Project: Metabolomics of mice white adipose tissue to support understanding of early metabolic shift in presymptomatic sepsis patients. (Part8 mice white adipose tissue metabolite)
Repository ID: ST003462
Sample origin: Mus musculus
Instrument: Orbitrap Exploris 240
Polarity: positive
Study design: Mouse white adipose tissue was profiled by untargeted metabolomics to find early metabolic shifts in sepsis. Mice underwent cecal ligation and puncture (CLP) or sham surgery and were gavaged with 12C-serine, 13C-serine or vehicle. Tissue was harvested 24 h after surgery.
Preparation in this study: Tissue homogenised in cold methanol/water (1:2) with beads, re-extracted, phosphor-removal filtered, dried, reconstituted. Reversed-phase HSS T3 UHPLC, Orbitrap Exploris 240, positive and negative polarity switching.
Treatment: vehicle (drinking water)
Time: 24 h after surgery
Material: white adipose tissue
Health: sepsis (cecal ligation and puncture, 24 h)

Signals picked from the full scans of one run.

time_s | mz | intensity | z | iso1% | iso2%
5 | 150.969 | 7.7e5 | - | - | -
8 | 164.984 | 1.6e5 | - | - | -
8 | 159.982 | 9.8e4 | - | - | -
8 | 88.968 | 1.8e5 | - | - | -
8 | 173.961 | 7.5e4 | - | - | -
9 | 130.963 | 1.2e5 | - | - | -
9 | 278.889 | 7.8e4 | - | - | -
10 | 119.959 | 1.9e5 | - | - | -
10 | 485.811 | 7.4e4 | - | - | -
10 | 281.912 | 6.8e4 | - | - | -
11 | 104.963 | 3.2e5 | - | - | -
12 | 79.956 | 4.6e5 | - | - | -
12 | 81.954 | 2.0e5 | - | - | -
12 | 96.982 | 2.0e5 | - | - | -
12 | 403.860 | 9.9e4 | - | - | -
12 | 97.966 | 9.9e4 | - | - | -
12 | 98.980 | 9.6e4 | - | - | -
12 | 103.979 | 7.6e4 | - | - | -
15 | 157.018 | 8.8e4 | - | - | -
15 | 173.029 | 2.5e5 | - | - | -
17 | 158.017 | 7.9e4 | - | - | -
19 | 417.840 | 1.7e5 | 1 | 17 | -
20 | 159.013 | 7.7e5 | - | - | -
21 | 429.824 | 1.2e5 | - | - | -
21 | 137.970 | 7.6e4 | - | - | -
23 | 431.819 | 5.0e5 | 1 | 21 | 19
24 | 258.901 | 9.3e4 | - | - | -
25 | 118.086 | 8.6e5 | - | - | -
25 | 430.823 | 7.9e4 | - | - | -
27 | 400.800 | 1.9e5 | - | - | -
29 | 418.811 | 1.2e5 | - | - | -
32 | 460.830 | 8.5e4 | - | - | -
36 | 480.836 | 1.1e5 | 1 | 16 | -
38 | 462.825 | 3.2e5 | - | - | -
38 | 118.966 | 1.6e5 | - | - | -
39 | 463.808 | 7.5e4 | - | - | -
41 | 118.086 | 8.4e5 | - | - | -
46 | 90.971 | 1.0e5 | - | - | -
47 | 135.969 | 3.7e5 | - | - | -
49 | 118.086 | 7.2e5 | - | - | -
49 | 172.992 | 1.9e5 | - | - | -
49 | 281.899 | 8.4e4 | - | - | -
49 | 482.835 | 6.8e4 | - | - | -
50 | 484.828 | 1.2e5 | - | - | -
52 | 89.964 | 6.7e5 | - | - | -
52 | 176.972 | 1.8e5 | - | - | -
52 | 282.883 | 1.1e5 | - | - | -
53 | 264.873 | 2.9e5 | - | - | -
53 | 263.889 | 2.4e5 | - | - | -
55 | 118.086 | 7.8e5 | - | - | -
55 | 115.963 | 1.1e5 | - | - | -
55 | 85.089 | 8.1e4 | - | - | -
55 | 305.148 | 4.1e5 | 1 | 12 | 37
55 | 73.969 | 3.1e5 | - | - | -
55 | 265.145 | 3.0e5 | - | - | -
55 | 293.119 | 2.5e5 | - | - | -
55 | 303.148 | 2.4e5 | 1 | 12 | -
55 | 204.220 | 1.8e5 | - | - | -
55 | 112.112 | 1.7e5 | - | - | -
55 | 267.143 | 1.4e5 | - | - | -
55 | 295.118 | 1.4e5 | - | - | -
55 | 217.239 | 1.1e5 | - | - | -
55 | 297.115 | 8.1e4 | - | - | -
56 | 162.956 | 1.2e5 | - | - | -
57 | 208.087 | 2.4e5 | - | - | -
58 | 118.086 | 8.3e5 | - | - | -
58 | 248.090 | 3.0e5 | 1 | 8 | 40
58 | 75.092 | 1.9e5 | - | - | -
58 | 147.163 | 1.2e5 | - | - | -
58 | 210.085 | 1.2e5 | - | - | -
58 | 246.090 | 1.1e5 | - | - | -
58 | 160.181 | 9.5e4 | - | - | -
60 | 599.165 | 1.1e5 | 2 | 39 | -
61 | 130.965 | 6.7e5 | - | - | -
61 | 148.976 | 4.6e5 | - | - | -
61 | 248.900 | 4.3e5 | - | - | -
61 | 86.993 | 4.3e5 | 1 | 11 | 11
61 | 216.951 | 4.1e5 | 1 | 12 | 14
61 | 101.008 | 4.0e5 | 1 | 12 | 13
61 | 116.986 | 3.0e5 | - | - | -
61 | 232.928 | 2.6e5 | - | - | -
61 | 132.998 | 2.6e5 | 1 | 6 | 43
61 | 234.961 | 2.5e5 | 1 | 14 | -
61 | 214.918 | 1.7e5 | - | - | -
61 | 230.890 | 1.6e5 | - | - | -
61 | 218.984 | 1.3e5 | - | - | -
61 | 232.923 | 1.2e5 | - | - | -
61 | 120.020 | 1.0e5 | - | - | -
61 | 121.016 | 9.5e4 | - | - | -
61 | 249.949 | 9.4e4 | 1 | 15 | 37
61 | 68.982 | 9.0e4 | - | - | -
61 | 151.009 | 8.8e4 | - | - | -
61 | 537.661 | 8.4e4 | 2 | 33 | -
61 | 147.014 | 7.8e4 | - | - | -
61 | 266.911 | 7.7e4 | - | - | -
61 | 232.999 | 7.3e4 | - | - | -
61 | 86.009 | 7.1e4 | - | - | -
62 | 114.988 | 1.1e5 | - | - | -
62 | 125.953 | 7.0e4 | - | - | -
64 | 115.037 | 7.6e4 | - | - | -
65 | 261.037 | 4.9e5 | - | - | -
65 | 113.090 | 4.4e5 | - | - | -
65 | 134.069 | 1.6e5 | - | - | -
65 | 113.084 | 9.0e4 | - | - | -
65 | 112.092 | 6.9e4 | - | - | -
65 | 169.095 | 4.0e5 | - | - | -
65 | 304.894 | 3.8e5 | - | - | -
65 | 191.077 | 3.7e5 | - | - | -
65 | 320.868 | 3.5e5 | - | - | -
65 | 156.042 | 2.7e5 | - | - | -
65 | 236.907 | 2.5e5 | - | - | -
65 | 305.001 | 1.8e5 | - | - | -
65 | 276.871 | 1.2e5 | - | - | -
65 | 225.016 | 9.8e4 | - | - | -
65 | 168.919 | 8.4e4 | - | - | -
65 | 140.068 | 8.2e4 | - | - | -
65 | 268.855 | 7.3e4 | - | - | -
66 | 196.878 | 7.8e5 | - | - | -
66 | 142.948 | 6.6e5 | - | - | -
66 | 379.038 | 5.4e5 | - | - | -
66 | 373.030 | 5.0e5 | 1 | 10 | -
66 | 283.019 | 4.5e5 | - | - | -
66 | 395.012 | 4.1e5 | - | - | -
66 | 120.966 | 3.5e5 | - | - | -
66 | 297.035 | 2.7e5 | - | - | -
66 | 158.922 | 2.4e5 | - | - | -
66 | 84.911 | 1.8e5 | - | - | -
66 | 298.993 | 1.7e5 | - | - | -
66 | 320.975 | 1.4e5 | - | - | -
66 | 174.896 | 1.2e5 | - | - | -
66 | 127.039 | 9.8e4 | - | - | -
66 | 319.016 | 9.5e4 | - | - | -
66 | 324.213 | 9.4e4 | - | - | -
66 | 169.930 | 8.5e4 | - | - | -
66 | 282.035 | 8.3e4 | - | - | -
66 | 205.047 | 7.3e4 | - | - | -
67 | 263.013 | 1.4e5 | - | - | -
67 | 164.008 | 1.4e5 | - | - | -
67 | 313.009 | 1.1e5 | - | - | -
67 | 177.123 | 1.0e5 | - | - | -
67 | 260.053 | 8.5e4 | - | - | -
67 | 147.113 | 8.1e5 | - | - | -
67 | 275.053 | 7.9e5 | 1 | 7 | -
67 | 241.031 | 7.1e5 | - | - | -
67 | 130.086 | 5.8e5 | 1 | 6 | -
67 | 338.076 | 3.6e5 | - | - | -
67 | 142.026 | 3.4e5 | - | - | -
67 | 243.026 | 3.4e5 | - | - | -
67 | 181.071 | 2.3e5 | - | - | -
67 | 109.028 | 2.1e5 | - | - | -
67 | 144.102 | 1.5e5 | - | - | -
67 | 381.119 | 1.4e5 | - | - | -
67 | 218.150 | 1.3e5 | - | - | -
67 | 84.081 | 1.2e5 | - | - | -
67 | 81.033 | 1.0e5 | - | - | -
67 | 133.097 | 8.1e4 | - | - | -
67 | 129.102 | 8.1e4 | - | - | -
68 | 173.021 | 6.9e5 | - | - | -
68 | 169.986 | 6.3e5 | - | - | -
68 | 134.045 | 6.2e5 | - | - | -
68 | 98.984 | 5.9e5 | - | - | -
68 | 161.128 | 5.8e5 | - | - | -
68 | 308.938 | 4.4e5 | - | - | -
68 | 86.096 | 3.9e5 | - | - | -
68 | 191.139 | 3.4e5 | - | - | -
68 | 185.960 | 3.4e5 | - | - | -
68 | 195.003 | 3.2e5 | - | - | -
68 | 163.978 | 2.8e5 | - | - | -
68 | 133.061 | 2.6e5 | - | - | -
68 | 178.059 | 2.5e5 | - | - | -
68 | 116.034 | 1.7e5 | - | - | -
68 | 83.060 | 1.7e5 | - | - | -
68 | 157.074 | 1.6e5 | - | - | -
68 | 280.996 | 1.3e5 | - | - | -
68 | 107.930 | 1.1e5 | - | - | -
68 | 114.066 | 6.9e4 | - | - | -
69 | 251.037 | 6.3e5 | - | - | -
69 | 222.029 | 5.3e5 | - | - | -
69 | 108.011 | 5.0e5 | - | - | -
69 | 420.931 | 3.6e5 | - | - | -
69 | 109.076 | 3.0e5 | - | - | -
69 | 196.968 | 2.6e5 | - | - | -
69 | 111.075 | 2.2e5 | - | - | -
69 | 325.001 | 1.6e5 | - | - | -
69 | 331.070 | 1.4e5 | - | - | -
69 | 127.021 | 1.1e5 | - | - | -
69 | 74.024 | 1.1e5 | - | - | -
69 | 252.144 | 8.5e4 | - | - | -
69 | 298.035 | 7.4e4 | - | - | -
69 | 162.076 | 7.2e4 | - | - | -
69 | 185.071 | 3.8e5 | - | - | -
69 | 125.000 | 2.9e5 | - | - | -
69 | 335.022 | 2.8e5 | - | - | -
69 | 273.969 | 1.9e5 | - | - | -
69 | 204.087 | 1.2e5 | - | - | -
69 | 197.952 | 1.0e5 | - | - | -
69 | 337.019 | 8.3e4 | - | - | -
69 | 146.982 | 7.4e4 | - | - | -
70 | 175.144 | 7.1e5 | - | - | -
70 | 216.063 | 5.4e5 | - | - | -
